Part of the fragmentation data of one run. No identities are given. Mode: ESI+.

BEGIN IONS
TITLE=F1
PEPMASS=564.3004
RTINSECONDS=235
49.9102 148
84.0732 146
101.0688 162
120.0773 999
127.0561 177
129.0989 200
132.1000 162
143.1133 193
143.8713 148
166.0805 166
179.0305 146
180.1441 141
188.1424 130
208.1748 173
217.0979 139
217.1202 137
231.1026 132
255.1835 148
258.1440 227
263.0982 238
310.9185 135
320.1225 256
321.1239 141
333.9384 162
346.8627 130
405.2144 207
407.2157 135
553.0948 132
END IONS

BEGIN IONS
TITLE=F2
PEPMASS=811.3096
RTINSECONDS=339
167.0402 57
184.0720 267
266.9486 45
281.9714 50
317.1329 41
373.9244 54
385.2020 42
409.1621 62
420.9736 46
421.9694 52
425.0827 56
425.1347 999
425.2754 50
425.9172 50
426.1392 316
427.1325 57
428.1252 52
428.3451 47
451.3211 47
468.1137 49
524.9402 58
543.0062 44
549.3151 59
595.0067 43
640.9169 55
646.7883 49
END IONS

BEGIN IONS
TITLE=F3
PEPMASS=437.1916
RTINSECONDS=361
63.9077 98
77.0359 144
107.0835 170
112.9865 91
119.0869 95
130.1083 87
134.9922 97
165.9498 103
198.0443 72
202.1074 78
203.1120 70
204.9947 103
214.9434 120
227.1397 78
231.0482 103
237.9308 72
240.0266 72
241.0655 98
250.0053 76
253.0216 95
294.2799 76
300.9742 103
320.9780 75
345.7824 83
345.9824 94
359.2500 101
410.1937 97
437.1937 999
END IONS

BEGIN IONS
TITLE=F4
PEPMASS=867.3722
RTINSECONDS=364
453.1664 999
454.1681 311
455.1662 133
END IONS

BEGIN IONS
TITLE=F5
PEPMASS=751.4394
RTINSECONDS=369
135.0038 101
164.9169 61
184.0652 147
188.0847 78
229.1214 77
242.1441 66
242.7910 86
277.8636 69
327.1762 64
334.2945 64
335.2112 92
337.2012 69
337.2362 82
338.1291 79
367.2729 68
416.2086 66
436.1041 70
437.1931 999
437.2831 101
438.1981 243
439.2067 109
479.3757 70
511.1670 62
513.0879 62
518.0123 62
633.9599 66
643.1375 82
678.9524 69
END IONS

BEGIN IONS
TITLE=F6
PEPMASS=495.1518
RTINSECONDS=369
67.9443 111
80.9421 138
123.0129 86
124.9853 97
125.0008 134
133.0935 140
142.9976 122
164.9246 87
175.1419 93
184.0743 399
185.0796 175
186.0755 122
189.9734 103
201.0463 97
224.9252 87
235.0512 91
266.0203 144
276.9102 122
280.9840 101
361.0139 150
365.0895 109
375.9411 103
411.7051 111
414.0883 95
436.9433 111
437.1934 999
438.1955 214
452.3096 91
END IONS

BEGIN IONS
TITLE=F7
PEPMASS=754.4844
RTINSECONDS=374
114.9261 44
168.0409 57
184.0681 141
216.1604 58
264.9350 49
300.2572 45
355.0143 41
357.2614 42
424.7378 43
431.4214 48
437.1902 999
438.1979 323
439.2018 53
440.1891 59
440.3235 43
503.2291 44
644.2114 42
END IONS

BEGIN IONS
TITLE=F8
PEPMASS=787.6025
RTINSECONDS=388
76.0133 99
97.1270 78
117.0896 134
117.1101 71
119.9997 90
164.0193 102
175.1349 81
175.1706 89
176.0241 78
184.0697 999
185.0757 93
186.9386 110
282.2714 78
291.2121 80
323.2791 87
360.1604 83
436.2491 111
522.3736 89
550.4562 84
597.0099 72
602.7161 80
605.5427 180
607.5475 81
623.1595 81
625.0119 75
651.5481 117
717.0674 95
784.5888 74
END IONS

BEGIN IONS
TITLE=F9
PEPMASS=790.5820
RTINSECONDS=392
74.0057 126
87.9726 152
124.9985 116
148.0598 139
184.0721 999
184.1037 158
185.0771 114
224.0136 131
256.0065 145
261.7896 114
311.1848 158
332.1424 110
410.7653 105
437.1880 150
457.3371 105
475.2191 126
515.9644 107
541.2649 114
584.9191 103
600.2638 116
603.5217 110
603.5640 175
605.5380 409
612.4672 105
652.7869 122
706.9678 105
732.9215 114
786.6080 133
END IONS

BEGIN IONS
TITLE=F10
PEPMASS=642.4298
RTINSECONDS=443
89.0532 160
123.1098 119
124.9318 129
133.0825 322
177.1182 148
219.1724 148
221.1457 124
235.0661 145
239.0143 165
239.2295 136
243.2836 126
284.2789 133
301.1396 534
323.2362 124
341.0631 155
355.0666 141
362.1740 124
363.9960 121
364.2790 999
365.2838 437
459.2915 177
469.3352 126
487.2748 119
487.3453 133
505.3539 129
526.2866 192
527.2601 160
548.2197 129
END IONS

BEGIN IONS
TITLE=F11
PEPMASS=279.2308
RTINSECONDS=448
81.0692 78
84.9505 83
91.0497 103
93.0332 107
95.0826 89
97.9890 99
100.0781 105
105.0689 94
116.0842 89
121.0237 121
123.0901 101
130.8876 83
136.9279 110
146.0591 89
149.0200 999
149.0510 87
150.0271 80
151.0258 80
153.0923 94
154.9327 90
155.0853 98
167.0273 110
172.9521 85
191.0800 150
193.0898 125
203.0843 74
219.1110 80
231.1180 65
END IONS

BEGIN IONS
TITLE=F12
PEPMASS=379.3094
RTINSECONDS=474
84.0805 69
121.0628 99
121.0999 61
123.1143 71
124.9986 84
141.0007 77
146.8939 83
147.1036 59
149.0485 61
151.0087 59
172.1217 57
174.0361 65
175.0735 80
181.8639 67
182.0826 211
184.0742 90
195.0815 58
196.0980 66
213.1259 63
248.1826 59
271.1253 87
337.2927 58
338.2060 70
343.2257 90
359.3502 57
360.3231 79
361.3502 62
379.3069 999
END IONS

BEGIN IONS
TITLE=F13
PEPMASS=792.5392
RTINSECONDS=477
146.1024 72
146.9780 81
159.1127 74
164.0047 78
184.0699 999
185.0747 269
186.0753 89
187.0857 91
204.0993 70
235.2403 75
287.0715 71
339.2855 80
341.2945 71
353.2890 64
356.1881 64
436.2831 82
494.3788 89
503.7830 75
535.1874 62
543.4927 78
605.5421 191
606.5471 177
612.1435 80
615.4916 94
616.5073 64
635.3779 78
788.5936 91
789.6099 98
END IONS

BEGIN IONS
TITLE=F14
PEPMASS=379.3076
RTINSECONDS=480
98.9792 90
100.0779 98
109.1006 58
114.0370 60
135.1331 63
148.0840 56
154.0603 62
157.1052 56
182.0794 227
184.0746 115
195.0897 94
195.9294 62
197.0998 56
199.0947 72
209.0936 53
209.1194 73
230.1546 60
234.2197 77
237.1311 60
264.2642 54
269.2070 57
288.1364 63
291.1644 71
294.2014 78
327.1833 56
337.2047 69
377.3181 72
379.3095 999
END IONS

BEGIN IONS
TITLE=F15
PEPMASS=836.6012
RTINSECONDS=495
86.0919 175
88.9428 147
119.0780 157
131.0713 178
146.9796 287
149.1501 157
166.1134 165
184.0711 999
201.0402 165
227.1273 173
239.2353 147
259.7379 157
266.1558 152
288.2405 155
316.2899 150
575.5054 217
576.4998 173
578.5205 250
597.3880 204
603.5255 191
647.6055 237
652.5647 157
655.7198 183
778.6039 248
779.4844 163
780.5538 183
796.5010 152
833.5782 181
END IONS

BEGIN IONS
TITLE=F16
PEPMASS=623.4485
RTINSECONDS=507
88.0341 94
175.0949 99
176.0822 92
177.1098 90
184.0696 999
185.0689 256
186.1105 101
199.0189 123
221.0393 97
271.0955 84
292.1217 114
305.2379 94
306.8933 94
317.1429 88
329.6545 120
340.2596 94
383.3580 95
439.4123 109
458.3282 90
464.4081 90
474.2835 99
503.2870 88
512.2188 92
549.9572 86
604.5525 88
620.5008 82
621.4189 94
623.4456 318
END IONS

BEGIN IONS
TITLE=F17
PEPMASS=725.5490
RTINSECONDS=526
134.0656 128
148.9856 128
164.0096 154
184.0718 999
185.0691 232
186.0728 239
199.1176 162
287.2739 133
313.0680 154
353.2756 142
369.7617 169
389.1961 140
391.3757 154
399.2251 140
517.4886 154
542.4885 468
542.5486 164
543.5027 135
544.5072 147
545.5156 130
605.5312 150
632.4405 128
666.4773 212
668.4977 309
669.4962 164
721.5751 203
723.4982 169
725.5586 186
END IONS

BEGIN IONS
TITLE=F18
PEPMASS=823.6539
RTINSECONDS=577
86.0930 133
146.9758 143
147.9822 89
168.0200 83
184.0705 576
185.0754 130
220.0647 84
264.2675 89
305.9773 256
319.1494 82
422.9078 83
423.3205 999
424.3230 525
425.3301 167
577.5281 85
578.7853 85
639.4929 245
640.4962 172
641.5051 130
642.4972 179
643.5228 98
756.5286 93
763.4863 165
764.4778 226
764.5738 117
765.4928 169
765.5723 233
821.6879 89
END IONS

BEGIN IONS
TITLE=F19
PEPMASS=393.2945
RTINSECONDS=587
51.0173 64
57.9686 54
111.0568 80
121.0267 166
122.0399 91
122.9662 76
124.9916 69
135.0428 68
149.0192 999
150.0229 279
167.0268 75
170.0903 66
184.0680 128
254.1393 66
263.2869 42
264.2577 81
265.2614 73
342.3708 54
348.3445 85
374.3041 69
376.3912 52
382.2412 41
393.2962 58
END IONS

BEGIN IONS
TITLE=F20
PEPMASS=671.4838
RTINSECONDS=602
126.0477 111
131.0831 110
133.0983 111
151.1041 111
168.1391 110
171.1114 103
175.0974 96
227.1251 98
233.2233 106
259.1998 99
264.2667 96
265.2786 93
283.2749 99
291.3074 101
313.2227 93
319.2425 134
333.1974 94
337.2857 87
340.2897 204
370.1936 103
371.2347 91
389.2273 144
433.6713 106
511.1003 105
615.3942 91
616.4845 98
669.4680 223
671.4870 999
END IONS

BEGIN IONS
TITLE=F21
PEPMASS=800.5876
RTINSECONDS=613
111.1138 67
124.9995 69
139.1163 60
145.1093 66
164.0018 53
181.1489 58
184.0716 999
185.0773 96
205.1031 55
227.0891 55
264.2726 60
283.9957 88
291.2158 55
298.0812 52
313.2683 53
409.1400 53
504.3455 60
506.3698 59
599.4990 108
605.5952 53
606.5397 52
615.4802 98
657.5773 58
659.5953 98
661.6121 108
662.6239 70
739.4559 73
800.5972 118
END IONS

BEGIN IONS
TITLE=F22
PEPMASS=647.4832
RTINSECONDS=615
77.0342 175
111.0801 140
131.0829 142
184.0705 503
199.1593 149
207.1035 168
228.1295 127
252.2616 372
258.1837 135
264.2675 396
265.2642 162
273.1814 140
282.2755 149
283.2920 131
292.2884 162
299.1114 177
314.2645 135
335.2121 144
354.1722 125
391.2350 127
468.3799 129
473.3319 125
479.3844 127
507.4453 142
559.3726 125
645.4761 337
645.5862 129
647.4858 999
END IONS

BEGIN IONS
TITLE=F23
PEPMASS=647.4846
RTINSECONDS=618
97.0999 172
109.0966 152
177.1603 137
184.0741 228
185.0728 145
207.0607 142
248.2390 147
252.2681 152
261.1631 160
264.2675 759
285.2421 184
335.2118 182
339.2807 140
392.2606 177
396.2314 140
465.7167 172
491.3979 177
507.4430 236
508.4381 209
509.4424 157
510.1790 145
644.4609 150
644.5919 199
644.6142 218
645.3884 140
645.4478 270
645.4808 277
647.4825 999
END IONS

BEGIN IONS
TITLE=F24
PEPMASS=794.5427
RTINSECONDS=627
100.1140 155
105.0690 155
112.0842 143
145.0807 143
146.9775 378
171.0934 143
184.0708 999
203.1465 155
259.1403 185
319.2147 174
339.2935 252
342.3136 143
483.3501 150
538.5044 145
611.4626 357
613.4753 200
658.4846 157
666.4907 233
667.5067 162
726.5894 188
735.4697 190
736.4404 226
737.4503 302
790.5408 262
791.5698 157
791.6497 169
792.5357 226
794.5372 283
END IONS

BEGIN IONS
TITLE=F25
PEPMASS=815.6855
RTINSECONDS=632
107.0835 63
120.9665 58
161.8702 61
166.1011 74
184.0704 999
186.0674 58
187.0721 59
227.1279 63
252.2645 65
264.2660 364
264.2982 64
265.2684 127
266.2754 91
445.3607 60
546.3464 66
577.5171 83
605.5988 69
616.5964 127
617.6075 142
618.6086 81
619.5975 97
631.5590 73
634.6155 126
758.5806 70
760.6976 59
796.6516 64
812.6263 67
813.6215 64
END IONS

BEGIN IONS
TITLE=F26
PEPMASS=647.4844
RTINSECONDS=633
113.0647 79
125.1231 66
131.0875 67
150.0769 71
162.0397 69
204.0821 73
217.1261 83
227.1398 75
252.2749 68
264.2629 357
282.2729 89
284.2825 68
317.2105 71
335.2218 96
337.2208 80
391.2335 127
392.2447 71
393.2466 125
468.3898 71
507.3705 96
531.4547 74
577.4292 76
615.0286 69
622.6937 79
644.4490 68
645.4792 92
645.5970 66
647.4865 999
END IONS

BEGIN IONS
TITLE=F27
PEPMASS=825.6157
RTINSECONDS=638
99.1158 123
117.0866 157
120.9666 143
163.0903 132
164.0043 148
166.0755 123
169.1613 118
184.0730 118
203.1235 125
206.0065 118
247.9102 143
257.1405 129
258.1137 129
276.1599 145
305.9779 291
511.4011 125
544.3688 134
551.5069 129
566.4760 129
639.4942 132
648.4777 127
725.5779 120
728.6556 129
756.6240 129
822.5710 179
822.6339 173
823.5567 157
825.6172 999
END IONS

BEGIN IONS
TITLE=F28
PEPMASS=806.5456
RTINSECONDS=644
70.0947 144
87.0374 163
97.0565 142
143.0762 163
146.9744 173
169.1124 168
178.1249 144
184.0710 999
184.1102 175
185.0717 175
210.1099 178
237.9802 144
261.1729 295
481.3457 146
492.3815 170
494.3773 139
526.3760 146
619.5108 142
623.4942 221
625.5233 142
735.4938 170
738.5385 675
739.5491 682
747.4980 235
748.4902 178
749.4908 183
804.5538 235
804.6378 142
END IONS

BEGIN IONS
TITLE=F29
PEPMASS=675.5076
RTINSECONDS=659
82.9395 160
97.0660 186
139.0948 139
145.0970 230
158.1258 139
203.1032 165
204.1783 144
234.0217 146
255.2277 144
264.2679 416
310.3224 141
335.2069 146
335.2397 136
385.8177 149
391.2420 243
440.3398 146
479.8365 136
524.4334 183
533.3711 139
615.5503 178
629.4573 139
639.5220 154
644.4783 183
658.5453 144
672.4845 337
673.4963 999
673.6000 214
675.5084 547
END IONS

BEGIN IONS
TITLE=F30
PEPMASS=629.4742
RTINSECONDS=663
109.1007 154
143.0831 130
151.9995 104
153.1094 123
161.0744 156
161.1324 99
166.0420 125
199.1341 111
244.2086 137
245.2193 118
265.2685 130
280.2313 132
296.2578 164
319.2232 125
319.2530 132
336.2491 132
348.2636 108
411.3258 142
448.3987 104
479.3539 104
542.4082 116
573.4758 99
586.5841 116
587.0560 113
593.5328 149
626.5688 101
627.4050 144
629.4752 999
END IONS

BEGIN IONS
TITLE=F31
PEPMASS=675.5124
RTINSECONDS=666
86.0884 148
89.0518 134
95.0826 157
124.0868 178
226.0715 125
250.1249 155
265.2881 129
279.1443 122
292.2975 173
293.3124 120
309.1964 120
325.3236 125
327.1943 131
335.2164 129
348.3305 118
361.1839 125
454.2988 120
481.2405 136
506.2218 131
540.4980 138
563.4424 141
569.3229 159
576.4934 148
589.5298 134
612.7532 168
672.6087 194
673.4988 408
675.5159 999
END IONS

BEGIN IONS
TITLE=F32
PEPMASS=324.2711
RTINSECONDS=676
85.9960 77
98.0005 46
99.0067 65
99.0305 50
100.0170 135
111.0108 70
112.0199 155
113.0201 72
114.0411 55
126.0340 66
148.1008 46
154.0601 47
160.1093 72
167.1528 58
174.2219 61
182.0995 58
185.1110 59
189.0070 110
201.0910 58
201.1361 69
210.1271 50
213.7876 78
224.1473 97
238.1696 89
239.1574 73
255.1450 46
258.1897 65
324.2701 999
END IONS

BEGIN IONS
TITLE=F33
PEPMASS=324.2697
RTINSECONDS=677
85.9998 79
93.0675 82
98.9732 103
99.0130 84
100.0099 87
112.0198 150
116.9682 89
124.0866 89
126.0341 166
136.0938 80
140.0484 129
153.1068 66
154.0678 105
157.0354 86
168.0769 79
182.1184 70
189.1849 101
191.1120 82
210.1296 105
213.1140 107
214.2676 73
237.1034 87
242.1686 108
254.2126 115
267.1170 117
309.9586 101
322.0435 114
324.2699 999
END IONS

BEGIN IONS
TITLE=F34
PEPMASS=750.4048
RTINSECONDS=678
168.1828 60
169.1225 61
184.0706 291
195.0956 58
203.1234 61
217.1144 62
233.1769 59
243.2156 57
255.1709 67
286.2568 77
331.1363 60
469.2657 81
469.2734 62
477.1977 61
508.3843 64
589.5345 68
605.5435 70
606.5561 62
607.5562 106
611.5018 59
709.0632 87
709.3781 999
710.3787 469
711.3796 525
711.4735 60
712.3828 291
713.3765 95
748.5773 61
END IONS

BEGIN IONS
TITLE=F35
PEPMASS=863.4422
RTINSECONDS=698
108.0882 146
111.0409 115
119.0817 602
175.1296 141
211.9937 121
217.1329 159
233.0239 128
296.1465 117
376.0163 146
388.9779 135
404.9746 152
414.2104 130
415.2138 201
419.1949 168
427.2494 150
428.2450 227
429.2516 267
497.3629 130
526.8207 121
537.7959 135
584.5189 117
659.5941 132
738.5229 121
755.4961 128
794.4972 119
804.5023 141
823.5687 126
863.4467 999
END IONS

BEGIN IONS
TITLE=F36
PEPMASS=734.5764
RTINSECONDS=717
56.0147 101
86.0922 117
93.0619 101
107.0815 94
109.0966 93
164.0087 112
164.0375 96
171.1004 147
181.1623 122
184.0696 999
185.0718 98
337.2746 93
350.1920 101
355.1384 117
367.2047 114
401.3207 115
465.3137 100
548.1974 93
549.4720 93
575.5088 157
576.5107 100
586.5799 93
591.4916 157
592.5361 100
595.4916 120
695.4904 101
731.5651 93
732.5380 120
END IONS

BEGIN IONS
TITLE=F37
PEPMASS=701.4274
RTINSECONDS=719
86.0921 98
95.0883 80
132.0931 82
135.0731 97
184.0707 792
185.0762 75
210.9980 83
223.0596 76
262.2305 84
277.2177 79
282.2682 83
333.2049 170
333.2521 90
335.2197 117
391.3001 75
429.0917 102
429.5160 86
466.4372 78
476.2946 75
512.2505 80
563.4750 94
568.3123 75
576.4839 78
630.3711 84
644.1157 91
645.3642 999
646.3684 459
647.3660 181
END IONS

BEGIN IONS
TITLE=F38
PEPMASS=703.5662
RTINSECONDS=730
86.0938 119
115.0667 126
119.0824 137
145.1832 176
157.1200 117
166.9396 149
177.1124 126
184.0703 999
184.1306 142
185.0729 147
203.1287 124
251.1851 115
283.2608 115
333.2300 140
335.2034 128
335.2616 119
336.2196 126
355.0665 112
417.3017 156
418.3663 133
441.5171 154
497.1069 131
575.3094 140
576.4926 121
633.4999 131
644.5996 137
646.3696 186
701.5608 154
END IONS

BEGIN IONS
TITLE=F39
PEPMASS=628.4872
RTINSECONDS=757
82.0332 45
135.1078 51
163.1474 49
164.1555 42
211.2349 48
245.2256 40
301.0640 45
311.2867 41
313.2741 124
313.3348 45
557.3200 44
560.4991 999
561.5012 370
562.4958 59
622.9368 42
END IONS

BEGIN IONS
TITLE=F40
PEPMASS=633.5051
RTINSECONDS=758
101.0648 83
117.9550 109
181.1675 101
203.0893 108
212.2300 88
239.2389 115
293.2159 88
297.0761 86
321.2560 95
325.1084 83
402.0727 81
465.3947 97
514.5164 94
514.5536 92
544.4844 94
544.5587 88
561.4993 101
561.5705 83
562.5056 145
582.7917 92
584.8907 125
599.5145 169
608.9503 83
616.5331 92
630.5670 90
631.4100 104
631.5457 94
633.5057 999
END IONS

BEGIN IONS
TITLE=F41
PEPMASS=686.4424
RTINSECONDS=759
133.0795 90
204.1897 75
239.1494 106
299.7233 92
307.2868 75
318.2091 69
341.2649 105
358.9691 67
375.3163 106
445.8676 67
450.4421 67
452.9728 77
463.4662 67
467.3646 87
480.4420 105
544.4558 67
560.3597 95
560.4995 999
561.5037 380
562.5076 70
562.5641 75
617.5248 90
633.4909 67
642.9855 77
643.5804 77
683.5435 106
683.6162 62
684.5908 87
END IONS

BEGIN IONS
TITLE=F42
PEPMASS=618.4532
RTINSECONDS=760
80.9447 134
107.0439 78
139.0335 66
169.0235 60
219.1392 81
262.2455 78
266.9959 65
269.2451 75
292.1546 62
342.8927 66
429.1724 62
437.0451 71
447.3787 63
485.4732 60
557.4724 66
560.1415 62
560.4982 999
561.4965 300
562.0250 65
562.4985 159
563.2274 60
573.3639 80
575.4841 89
599.5654 62
615.4695 80
615.5861 143
616.4827 105
616.5803 104
END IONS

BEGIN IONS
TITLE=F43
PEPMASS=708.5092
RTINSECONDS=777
120.9687 99
164.0049 116
184.0709 257
195.0789 116
196.8572 102
226.9780 107
323.2472 118
327.0828 120
327.1978 100
439.2025 190
495.2685 541
495.3451 99
496.2631 219
517.5049 100
551.3281 999
552.3311 390
553.3428 155
591.5150 127
599.4950 107
607.3866 714
608.3968 532
609.3934 164
663.4481 426
664.4579 342
665.4662 174
705.4847 123
705.6433 141
706.5494 215
END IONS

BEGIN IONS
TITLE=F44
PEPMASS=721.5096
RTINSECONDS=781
93.0662 68
97.0941 79
102.0551 71
131.0338 72
137.1310 70
164.0077 59
164.1452 65
339.3017 66
343.1391 73
514.4561 69
542.4850 148
551.3191 61
551.3577 69
552.3434 110
552.6446 75
576.5093 65
577.6123 92
605.5330 124
605.5734 73
607.3962 83
608.4215 57
625.5151 59
663.4501 184
666.4835 78
685.4385 999
686.4407 68
718.7018 60
719.4589 68
END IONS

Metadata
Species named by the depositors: Homo sapiens
Mass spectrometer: maXis
Preparation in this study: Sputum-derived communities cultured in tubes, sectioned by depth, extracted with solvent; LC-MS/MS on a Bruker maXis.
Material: sputum culture section
Treatment: tobramycin
Study: 3D WinCF Tubes
MassIVE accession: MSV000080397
